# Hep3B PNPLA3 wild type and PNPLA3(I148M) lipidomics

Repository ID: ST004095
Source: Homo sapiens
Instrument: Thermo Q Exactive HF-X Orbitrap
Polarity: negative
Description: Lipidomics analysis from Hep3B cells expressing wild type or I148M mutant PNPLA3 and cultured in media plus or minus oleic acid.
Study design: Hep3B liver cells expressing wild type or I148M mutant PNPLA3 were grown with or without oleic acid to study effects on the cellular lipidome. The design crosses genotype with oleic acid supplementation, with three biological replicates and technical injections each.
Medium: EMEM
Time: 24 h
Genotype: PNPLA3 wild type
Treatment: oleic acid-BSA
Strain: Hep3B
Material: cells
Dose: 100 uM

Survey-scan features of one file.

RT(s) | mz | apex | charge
1504 | 258.917 | 5.5e4 | -
1504 | 274.088 | 5.3e4 | -
1504 | 408.934 | 5.1e4 | -
1504 | 560.885 | 5.1e4 | -
1504 | 340.946 | 5.0e4 | -
1504 | 508.876 | 4.6e4 | -
1504 | 203.928 | 4.2e4 | -
1504 | 476.921 | 3.9e4 | -
1504 | 330.899 | 3.5e4 | -
1505 | 288.936 | 2.8e5 | 1
1505 | 356.924 | 1.1e5 | 1
1505 | 576.862 | 3.7e4 | -
1505 | 262.912 | 3.7e4 | -
1508 | 220.877 | 2.3e5 | -
1508 | 219.878 | 2.2e5 | -
1508 | 216.879 | 1.9e5 | -
1508 | 224.880 | 1.5e5 | -
1508 | 218.877 | 1.3e5 | -
1509 | 222.878 | 3.4e5 | -
1509 | 221.878 | 1.3e5 | -
1509 | 788.545 | 5.2e4 | -
1509 | 235.085 | 3.9e4 | -
1510 | 203.060 | 1.9e5 | -
1510 | 372.901 | 1.2e5 | 1
1510 | 440.889 | 6.4e4 | -
1510 | 804.577 | 5.5e4 | 1
1510 | 570.846 | 5.2e4 | -
1510 | 673.481 | 3.7e4 | 1
1511 | 434.872 | 7.9e4 | -
1511 | 502.859 | 6.4e4 | -
1511 | 217.112 | 6.2e4 | -
1511 | 256.874 | 6.1e4 | -
1511 | 258.871 | 3.5e4 | -
1512 | 322.887 | 7.8e4 | -
1513 | 232.764 | 2.3e5 | -
1513 | 234.761 | 1.8e5 | -
1513 | 230.766 | 1.3e5 | -
1513 | 236.759 | 6.1e4 | -
1513 | 212.895 | 5.7e4 | -
1514 | 214.879 | 1.0e5 | -
1514 | 210.897 | 8.8e4 | -
1515 | 539.787 | 2.8e5 | 1
1515 | 511.792 | 1.6e5 | 1
1515 | 348.859 | 1.2e5 | 1
1515 | 352.854 | 1.2e5 | -
1515 | 535.793 | 7.8e4 | -
1515 | 660.709 | 7.2e4 | -
1515 | 465.786 | 5.7e4 | -
1515 | 537.792 | 5.3e4 | -
1515 | 230.956 | 5.0e4 | -
1515 | 225.897 | 4.6e4 | -
1516 | 256.955 | 5.5e4 | -
1518 | 242.498 | 4.0e4 | -
1528 | 348.859 | 3.9e4 | -
1594 | 804.576 | 3.7e4 | 1
1715 | 390.870 | 9.8e4 | -
1715 | 362.875 | 7.4e4 | -
